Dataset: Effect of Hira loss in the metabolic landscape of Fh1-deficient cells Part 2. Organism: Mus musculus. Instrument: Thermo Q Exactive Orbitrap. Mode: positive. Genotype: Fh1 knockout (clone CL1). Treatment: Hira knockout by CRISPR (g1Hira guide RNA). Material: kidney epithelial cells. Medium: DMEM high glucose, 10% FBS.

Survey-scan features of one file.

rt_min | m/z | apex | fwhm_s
9.21 | 421.200 | 1.3e5 | 19
9.21 | 309.094 | 1.3e5 | 20
9.21 | 477.309 | 1.3e5 | 12
9.24 | 391.101 | 1.2e6 | 25
9.24 | 168.077 | 9.3e5 | 11
9.24 | 244.079 | 8.2e5 | 25
9.24 | 195.088 | 7.1e5 | 50
9.24 | 120.071 | 6.8e5 | 16
9.24 | 120.030 | 6.7e5 | 16
9.24 | 88.076 | 6.3e5 | 12
9.24 | 120.058 | 5.0e5 | 11
9.24 | 448.063 | 4.3e5 | 19
9.24 | 212.109 | 4.1e5 | 45
9.24 | 228.123 | 3.1e5 | 47
9.24 | 176.092 | 3.0e5 | 35
9.24 | 422.183 | 2.6e5 | 10
9.24 | 354.035 | 1.7e5 | 7
9.26 | 213.094 | 9.1e5 | 49
9.26 | 151.096 | 3.1e5 | 7
9.26 | 142.086 | 2.8e5 | 36
9.26 | 330.073 | 2.4e5 | 6
9.26 | 307.118 | 2.2e5 | 10
9.26 | 283.122 | 2.1e5 | 27
9.26 | 86.096 | 1.9e5 | 4
9.26 | 330.096 | 1.8e5 | 10
9.26 | 102.026 | 1.6e5 | 12
9.28 | 331.153 | 8.8e5 | 15
9.28 | 125.071 | 6.2e5 | 14
9.28 | 196.080 | 4.6e5 | 45
9.28 | 233.063 | 4.2e5 | 12
9.28 | 304.100 | 4.1e5 | 9
9.28 | 219.047 | 3.7e5 | 7
9.28 | 160.097 | 3.5e5 | 41
9.28 | 136.112 | 2.2e5 | 19
9.28 | 382.139 | 1.9e5 | 9
9.28 | 189.087 | 1.8e5 | 7
9.28 | 380.151 | 1.7e5 | 11
9.30 | 84.044 | 1.3e6 | 9
9.30 | 104.107 | 1.2e6 | 9
9.30 | 358.197 | 9.5e5 | 16
9.30 | 98.060 | 6.5e5 | 14
9.30 | 446.066 | 6.0e5 | 16
9.30 | 143.081 | 5.1e5 | 12
9.30 | 144.982 | 5.0e5 | 40
9.30 | 146.165 | 4.5e5 | 46
9.30 | 502.275 | 4.3e5 | 15
9.30 | 260.160 | 3.7e5 | 16
9.30 | 390.105 | 3.1e5 | 26
9.30 | 279.100 | 2.5e5 | 10
9.30 | 150.058 | 2.4e5 | 10
9.30 | 466.227 | 2.2e5 | 15
9.30 | 237.169 | 1.7e5 | 16
9.30 | 300.128 | 1.5e5 | 14
9.32 | 378.133 | 1.2e6 | 32
9.32 | 308.091 | 8.9e5 | 37
9.32 | 308.114 | 7.3e5 | 11
9.32 | 488.177 | 5.6e5 | 20
9.32 | 97.076 | 5.1e5 | 12
9.32 | 276.191 | 4.3e5 | 11
9.32 | 522.290 | 4.1e5 | 19
9.32 | 212.179 | 3.9e5 | 16
9.32 | 439.210 | 3.1e5 | 11
9.32 | 155.043 | 2.8e5 | 9
9.32 | 103.052 | 2.4e5 | 9
9.32 | 146.980 | 2.4e5 | 15
9.32 | 157.097 | 2.3e5 | 9
9.32 | 281.029 | 2.2e5 | 15
9.32 | 128.070 | 2.2e5 | 10
9.32 | 394.189 | 2.0e5 | 41
9.32 | 487.181 | 1.9e5 | 11
9.34 | 212.086 | 9.5e5 | 9
9.34 | 282.118 | 6.4e5 | 26
9.34 | 170.057 | 3.5e5 | 22
9.34 | 391.284 | 3.0e5 | 45
9.34 | 76.039 | 2.7e5 | 11
9.34 | 329.041 | 2.5e5 | 6
9.34 | 154.086 | 2.1e5 | 40
9.36 | 236.150 | 3.8e5 | 17
9.36 | 81.045 | 3.1e5 | 47
9.36 | 212.012 | 2.8e5 | 19
9.36 | 410.184 | 2.4e5 | 12
9.36 | 505.220 | 2.1e5 | 14
9.36 | 162.095 | 2.0e5 | 10
9.36 | 212.123 | 1.9e5 | 16
9.38 | 98.984 | 6.7e5 | 7
9.38 | 136.021 | 3.9e5 | 61
9.38 | 158.154 | 2.5e5 | 7
9.40 | 546.181 | 2.4e5 | 6
9.40 | 664.115 | 1.8e5 | 15
9.40 | 215.023 | 1.7e5 | 17
9.42 | 335.094 | 1.0e6 | 11
9.42 | 332.095 | 5.9e5 | 7
9.42 | 296.065 | 5.2e5 | 11
9.42 | 241.129 | 4.4e5 | 14
9.42 | 222.997 | 3.3e5 | 15
9.42 | 320.074 | 3.0e5 | 10
9.44 | 491.179 | 1.2e6 | 7
9.44 | 537.194 | 5.7e5 | 6
9.44 | 178.071 | 3.2e5 | 9
9.44 | 560.204 | 2.6e5 | 9
